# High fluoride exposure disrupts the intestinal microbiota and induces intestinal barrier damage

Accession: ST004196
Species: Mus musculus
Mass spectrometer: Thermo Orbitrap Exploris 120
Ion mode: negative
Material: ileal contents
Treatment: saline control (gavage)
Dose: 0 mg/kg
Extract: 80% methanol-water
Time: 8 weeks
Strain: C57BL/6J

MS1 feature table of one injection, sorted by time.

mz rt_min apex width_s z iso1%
158.978 0.53 2.4e7 3 1 12
386.938 0.53 9.3e6 2 - -
272.958 0.54 3.7e7 3 1 28
288.936 0.54 9.7e6 2 1 15
402.916 0.54 4.7e6 2 1 31
174.956 0.54 8.4e6 3 1 4
373.058 0.54 5.1e6 1 1 35
259.078 0.55 9.1e6 1 1 15
226.965 0.56 1.7e7 1 1 12
362.940 0.56 1.8e7 2 1 18
294.953 0.56 1.4e7 2 1 16
430.927 0.56 5.9e6 2 1 22
520.909 0.58 1.8e7 2 1 11
588.896 0.58 1.3e7 2 1 11
656.884 0.58 7.3e6 2 1 11
724.871 0.58 4.8e6 2 1 14
112.985 0.58 1.0e8 3 1 2
248.960 0.58 5.5e7 3 1 4
316.947 0.58 5.1e7 2 1 6
384.934 0.58 3.4e7 2 1 6
452.922 0.58 2.8e7 2 1 9
468.896 0.58 2.2e7 2 1 10
536.883 0.58 1.9e7 2 1 9
604.870 0.58 1.5e7 2 1 12
180.973 0.58 1.5e7 3 1 3
672.858 0.58 1.2e7 2 1 13
740.845 0.58 8.1e6 2 1 15
756.819 0.58 6.5e6 2 1 17
808.832 0.58 4.9e6 2 1 20
824.806 0.58 4.6e6 2 1 14
332.921 0.59 2.0e7 2 1 6
400.908 0.59 2.0e7 2 1 7
264.934 0.59 1.1e7 2 1 6
484.870 0.59 9.2e6 2 1 8
552.857 0.59 8.1e6 2 1 11
620.844 0.59 7.8e6 2 1 10
241.091 0.59 7.4e6 3 1 8
688.832 0.59 7.2e6 2 1 16
416.882 0.59 6.0e6 2 - -
128.959 0.59 4.9e6 2 - -
222.049 0.59 7.1e6 3 1 8
348.895 0.59 4.5e6 2 - -
307.997 0.60 4.7e6 1 - -
172.022 0.60 1.1e7 1 - -
199.033 0.60 8.7e6 1 - -
327.969 0.60 8.6e6 1 - -
259.982 0.60 7.8e6 1 - -
213.049 0.60 7.0e6 1 - -
395.956 0.60 5.0e6 1 - -
191.994 0.61 2.4e7 1 1 3
104.035 0.61 1.9e7 1 1 4
251.031 0.61 1.6e7 1 - -
154.062 0.61 7.4e6 3 1 8
338.991 0.61 7.3e6 1 - -
278.042 0.61 7.0e6 1 - -
292.058 0.61 6.4e6 1 - -
231.059 0.61 4.7e6 1 - -
271.003 0.61 7.3e7 2 1 4
352.121 0.61 1.6e7 1 1 10
418.000 0.61 1.4e7 1 1 7
145.062 0.61 1.1e7 2 1 6
279.026 0.61 1.0e7 1 1 6
131.046 0.61 9.8e6 2 1 5
286.977 0.61 9.1e6 2 1 4
265.047 0.61 7.6e6 1 - -
564.996 0.61 6.2e6 1 - -
124.007 0.62 2.1e8 4 1 2
118.051 0.62 2.1e7 1 1 4
543.015 0.62 8.5e6 2 1 15
293.042 0.62 7.8e6 3 1 6
396.018 0.62 5.7e6 2 1 10
132.030 0.62 5.0e7 2 1 4
521.032 0.62 1.8e7 2 1 14
646.047 0.62 8.2e6 2 1 18
299.102 0.62 7.3e6 2 1 8
771.061 0.62 4.7e6 2 1 23
249.022 0.63 1.0e8 3 1 4
146.046 0.63 7.0e7 2 1 5
499.050 0.63 3.8e7 2 1 13
624.065 0.63 1.7e7 2 1 17
749.079 0.63 9.3e6 2 1 21
174.088 0.63 7.0e6 3 1 9
215.032 0.63 2.2e7 3 1 7
374.036 0.63 6.0e6 3 - -
874.094 0.63 4.9e6 2 1 27
195.051 0.63 7.7e7 3 1 7
318.049 0.64 1.2e7 4 1 10
165.040 0.64 8.2e6 2 1 5
193.035 0.64 1.0e8 3 1 7
505.105 0.64 7.1e6 2 1 17
274.104 0.64 6.9e6 3 1 11
229.012 0.64 6.2e6 3 1 9
160.842 0.65 6.5e6 3 - -
630.120 0.65 5.0e6 2 1 20
253.049 0.65 4.7e6 5 - -
199.969 0.65 1.9e8 4 1 3
124.991 0.65 1.0e7 4 1 3
135.030 0.65 9.6e6 2 1 5
162.839 0.65 5.4e6 3 - -
282.051 0.66 5.4e6 2 - -
157.036 0.66 1.6e7 2 1 5
256.059 0.66 1.1e7 3 1 11
197.808 0.67 1.2e8 3 1 2
195.811 0.67 1.0e8 3 - -
185.022 0.67 1.6e7 3 1 6
201.802 0.67 1.2e7 3 - -
193.815 0.67 5.4e6 3 - -
329.011 0.68 7.9e6 11 1 10
346.965 0.68 5.8e6 4 1 6
325.034 0.68 5.5e6 4 1 10
96.960 0.68 1.1e7 3 - -
278.054 0.68 4.8e6 1 - -
166.018 0.69 7.0e6 3 - -
247.093 0.69 5.5e6 2 1 8
275.088 0.69 1.3e7 2 1 11
110.976 0.69 5.5e6 6 - -
133.014 0.70 5.8e7 1 1 4
250.039 0.70 3.5e7 2 1 8
286.015 0.70 8.4e6 1 1 9
217.083 0.70 7.9e6 2 1 8
375.053 0.70 5.3e6 2 1 13
351.056 0.70 5.1e6 2 1 13
167.021 0.70 1.8e7 2 1 5
243.062 0.70 1.4e7 2 1 9
203.067 0.70 1.0e7 2 1 8
292.035 0.70 6.0e6 2 - -
279.038 0.70 1.9e7 2 1 12
151.026 0.70 5.3e6 3 1 9
181.966 0.73 5.9e6 12 - -
124.007 0.78 3.1e7 1 - -
124.007 0.80 2.9e7 1 - -
133.014 0.80 7.7e6 1 - -
89.024 0.80 1.5e7 3 1 3
89.024 0.82 1.2e7 2 - -
133.014 0.83 7.7e6 2 - -
133.014 0.86 8.0e6 1 - -
391.995 0.86 5.9e6 11 - -
133.014 0.87 7.8e6 3 - -
96.960 0.90 3.3e7 2 - -
224.023 0.91 8.8e6 3 1 6
254.981 0.92 4.8e7 4 1 6
96.960 0.93 3.5e7 23 - -
150.042 0.94 5.7e6 1 1 5
89.024 0.94 1.2e7 4 - -
241.979 0.95 8.4e6 3 1 5
210.044 0.95 6.7e6 2 1 7
89.024 0.96 9.3e7 2 1 3
151.026 0.96 3.8e7 1 1 5
167.021 0.96 3.5e7 2 1 6
243.062 0.96 2.6e7 2 1 9
209.012 0.96 1.5e7 2 1 7
335.049 0.96 1.4e7 1 1 9
191.019 0.96 1.2e7 2 1 6
333.093 0.96 1.2e7 2 1 14
135.031 0.96 9.9e6 2 1 6
264.988 0.96 9.8e6 2 1 5
111.020 0.96 9.1e6 2 1 5
174.040 0.96 5.0e6 1 1 5
289.067 0.96 1.3e7 3 1 12
279.038 0.96 9.4e6 2 1 10
372.104 0.96 8.2e6 1 1 15
128.035 0.96 2.1e7 2 1 5
341.029 0.96 6.5e6 3 1 11
160.061 0.97 9.6e6 2 1 7
218.067 0.98 6.9e6 3 1 9
188.056 1.00 7.4e6 2 1 7
383.121 1.00 5.6e6 2 1 21
180.066 1.01 3.7e7 3 1 10
361.140 1.01 5.1e6 2 1 18
124.007 1.01 4.7e6 3 - -
257.077 1.02 5.2e6 3 1 11
189.040 1.03 6.6e6 4 1 9
428.043 1.03 6.1e6 6 1 15
273.072 1.06 4.3e7 2 1 10
227.067 1.06 2.0e7 2 1 9
325.034 1.06 6.9e6 2 1 9
263.043 1.07 3.2e7 2 1 10
290.062 1.07 8.4e6 2 1 9
345.093 1.07 1.1e7 2 1 15
117.019 1.08 7.4e7 3 1 4
130.051 1.08 5.3e6 1 - -
266.089 1.08 6.0e7 2 1 10
533.185 1.08 6.6e6 2 1 23
302.066 1.08 4.9e6 3 1 11
364.056 1.09 6.5e6 3 1 12
130.051 1.10 1.1e7 3 1 5
89.024 1.10 5.9e6 8 - -
251.078 1.11 5.7e7 3 1 10
103.040 1.11 1.2e7 2 1 5
276.017 1.13 7.3e6 5 1 9
182.046 1.15 1.4e7 3 1 9
237.091 1.15 1.1e7 3 1 9
267.073 1.15 1.0e7 3 1 11
230.114 1.15 5.4e6 3 1 10
285.969 1.16 1.4e7 10 1 7
213.124 1.18 4.9e6 6 1 12
245.114 1.55 1.9e7 5 1 10
287.088 1.64 5.8e7 7 1 12
277.059 1.64 1.7e7 7 1 11
235.082 1.64 7.4e6 6 1 11
241.082 1.65 2.3e7 7 - -
277.086 1.65 2.0e7 5 1 11
188.092 1.66 1.1e7 6 1 9
304.078 1.77 6.6e6 5 - -
310.001 1.80 5.3e6 11 1 14
429.074 1.81 9.3e6 6 1 23
164.071 1.81 6.3e6 5 1 10
340.114 1.91 5.2e6 10 1 16
309.108 1.99 1.1e7 8 1 16
187.108 2.18 8.3e6 6 1 9
218.103 2.25 2.0e7 7 1 10
187.108 2.54 5.4e6 6 1 9
637.246 3.08 4.7e6 3 1 32
259.129 3.09 5.5e7 2 1 12
221.093 3.09 7.3e6 2 1 12
91.004 3.09 4.9e6 119 - -
203.082 3.10 8.2e7 2 1 12
407.171 3.10 5.5e7 2 1 25
227.103 3.10 4.8e6 2 1 12
230.996 3.11 3.9e7 4 1 8
293.077 3.12 5.1e6 2 1 14
204.030 3.12 1.2e7 3 1 10
198.032 3.13 1.3e7 2 1 10
491.133 3.16 4.8e6 2 1 21
259.129 3.17 1.9e8 2 1 12
519.266 3.17 3.9e7 2 1 25
383.007 3.19 2.1e7 6 1 17
286.002 3.19 6.9e6 4 1 11
261.007 3.19 5.0e6 4 1 11
335.134 3.20 5.0e6 3 1 15
190.054 3.23 4.1e7 2 1 7
388.171 3.28 1.3e7 2 1 17
260.150 3.29 6.4e6 2 1 12
293.114 3.29 7.3e7 2 1 15
587.235 3.29 6.1e6 2 1 34
228.087 3.30 1.7e7 5 1 11
242.049 3.31 5.2e6 4 1 12
289.071 3.32 1.2e7 2 1 15
206.045 3.36 6.1e6 2 - -
369.028 3.36 5.6e6 4 1 18
214.108 3.37 1.4e7 3 1 11
216.124 3.39 4.7e7 2 1 11
230.103 3.39 9.4e7 2 1 11
273.007 3.42 8.9e6 4 1 11
366.046 3.43 5.3e6 3 1 18
303.050 3.43 1.1e8 3 1 16
285.040 3.43 1.5e7 3 1 16
607.108 3.43 1.4e7 2 1 31
339.027 3.43 6.2e6 3 1 17
636.182 3.43 5.6e6 1 1 32
332.125 3.44 1.7e7 2 1 17
308.098 3.44 9.6e6 2 1 15
397.023 3.45 1.1e7 4 1 19
245.012 3.45 6.3e6 4 1 9
260.150 3.46 7.9e6 2 1 12
274.129 3.47 8.7e6 2 1 14
383.007 3.47 3.9e7 4 1 16
258.134 3.47 4.9e6 2 1 12
404.192 3.48 2.0e7 2 1 19
212.002 3.50 7.3e7 5 1 8
319.139 3.50 2.1e7 2 1 16
222.080 3.50 4.6e6 3 1 9
381.075 3.52 5.0e6 3 1 19
708.127 3.53 1.3e7 2 1 31
495.118 3.53 1.4e8 2 1 23
348.086 3.53 1.8e7 2 1 14
991.243 3.53 5.8e6 2 1 48
397.022 3.56 1.7e7 4 1 19
293.063 3.60 5.1e6 3 1 11
365.196 3.60 5.2e6 2 1 22
381.075 3.61 6.4e6 3 1 16
463.087 3.65 8.1e6 2 1 23
217.108 3.66 1.7e7 2 1 10
364.179 3.67 2.8e7 3 1 17
283.082 3.67 2.2e7 2 1 15
514.284 3.67 1.5e7 4 1 31
317.124 3.67 1.1e7 2 1 17
528.263 3.68 7.2e7 3 1 30
378.158 3.69 7.5e6 3 1 18
367.012 3.70 1.5e7 4 1 16
383.007 3.70 1.0e7 4 1 17
317.066 3.71 1.5e7 2 1 17
187.007 3.74 7.2e7 4 1 7
512.268 3.74 5.4e7 3 1 30
301.035 3.74 1.7e7 2 1 17
369.112 3.75 1.1e7 4 1 18
379.211 3.75 9.9e6 2 1 24
242.139 3.75 9.0e6 4 1 15
231.077 3.75 7.4e6 2 1 13
256.118 3.76 5.1e6 5 1 14
371.127 3.77 6.2e6 3 1 19
530.278 3.78 2.0e8 4 1 30
217.108 3.78 1.5e7 2 1 11
676.336 3.78 1.6e7 3 1 36
403.142 3.78 6.8e6 3 1 19
500.267 3.80 7.1e8 3 1 29
503.266 3.80 8.8e6 3 1 20
383.127 3.80 2.8e7 4 1 20
242.139 3.80 8.3e6 2 1 14
690.315 3.81 3.5e7 3 1 36
344.654 3.82 2.6e7 3 2 35
369.028 3.82 5.2e6 4 1 23
334.132 3.84 2.2e7 3 1 14
385.143 3.84 1.7e7 3 1 18
525.164 3.84 6.7e6 3 1 28
258.134 3.85 6.5e6 2 1 18
512.268 3.86 2.0e8 3 1 30
393.064 3.86 5.4e6 4 1 27
376.142 3.86 1.3e7 6 1 21
530.278 3.87 5.4e8 4 1 30
533.278 3.87 7.9e6 4 1 20
507.259 3.87 4.9e6 2 1 33
688.300 3.87 4.6e6 4 1 36
660.341 3.90 2.1e7 3 1 38
301.165 3.91 7.8e6 2 1 18
563.380 3.91 5.8e6 2 1 33
243.123 3.91 4.9e6 2 1 16
498.252 3.91 6.8e7 2 1 28
294.601 3.92 8.2e6 3 2 35
351.017 3.92 5.9e6 3 1 21
91.004 3.92 5.6e6 52 - -
296.616 3.92 5.5e6 5 2 31
510.252 3.93 3.1e7 6 1 31
319.121 3.93 4.8e6 2 - -
890.456 3.93 6.8e6 2 1 61
513.987 3.94 7.4e6 4 - -
375.165 3.94 5.1e6 2 - -
844.393 3.94 1.1e7 2 1 53
514.174 3.96 6.3e6 5 - -
516.286 3.98 4.6e8 9 - -
517.282 3.98 1.1e8 9 1 20
390.158 3.99 7.1e6 4 - -
128.572 3.99 1.6e7 8 - -
514.282 4.00 7.7e9 9 1 30
484.273 4.00 1.7e7 4 1 24
515.245 4.01 1.3e7 8 - -
514.588 4.01 9.1e6 5 - -
128.569 4.01 5.5e6 9 - -
547.293 4.04 1.2e7 4 - -
333.137 4.05 9.3e6 4 1 20
346.168 4.05 6.2e6 6 - -
321.043 4.06 2.4e7 5 - -
360.147 4.06 1.0e7 5 1 18
351.053 4.08 6.9e6 5 - -
322.046 4.08 4.9e6 5 - -
512.267 4.08 1.9e9 4 1 30
362.163 4.09 1.1e7 4 - -
296.110 4.09 7.2e6 11 - -
379.096 4.09 5.6e6 4 - -
936.548 4.10 1.1e7 2 1 52
467.264 4.11 1.9e7 2 1 26
934.533 4.11 6.3e6 2 1 62
563.380 4.11 2.1e7 2 1 39
415.196 4.11 1.1e7 2 1 20
501.287 4.12 8.2e6 3 1 20
498.288 4.13 5.8e8 4 1 29
295.608 4.15 1.9e7 10 - -
377.069 4.16 6.4e7 6 1 20
494.311 4.16 8.1e6 3 1 29
556.294 4.17 1.5e7 5 1 33
469.280 4.18 6.6e7 3 1 28
423.274 4.18 2.2e7 4 1 27
938.564 4.18 1.1e7 3 1 60
201.113 4.18 5.6e6 2 - -
590.246 4.18 5.2e6 4 1 31
508.757 4.18 2.2e7 3 2 61
583.312 4.18 6.5e6 2 1 46
467.264 4.19 8.2e6 3 1 27
507.750 4.19 5.7e6 3 2 51
464.301 4.20 6.7e7 2 1 30
297.615 4.20 2.4e7 5 2 32
529.269 4.20 1.7e7 2 2 56
421.259 4.20 6.3e6 3 1 33
296.616 4.20 2.9e8 13 2 29
547.293 4.20 1.2e7 6 1 29
540.299 4.21 1.6e7 2 1 25
588.229 4.21 6.2e6 3 - -
544.267 4.21 5.5e6 2 2 48
615.338 4.21 1.5e7 2 1 39
569.332 4.21 1.2e7 2 1 34
492.295 4.21 1.2e7 2 1 32
570.309 4.21 1.1e7 6 1 35
581.786 4.21 1.1e7 2 2 56
528.263 4.22 1.4e7 4 - -
494.257 4.22 2.8e7 5 1 31
594.240 4.23 2.8e7 11 1 32
374.163 4.23 1.1e7 4 1 18
376.179 4.23 7.8e6 3 1 20
483.205 4.23 5.7e6 3 1 34
412.178 4.24 6.3e6 3 - -
415.196 4.24 5.3e6 2 - -
997.583 4.24 5.1e6 4 1 59
498.288 4.25 1.2e9 5 1 29
938.564 4.25 9.7e6 4 1 61
583.313 4.25 6.4e6 3 1 40
517.282 4.25 3.9e7 5 1 20
501.288 4.25 1.6e7 5 1 19
513.251 4.25 7.6e6 4 - -
397.023 4.25 5.0e6 5 - -
514.283 4.26 3.0e9 5 1 30
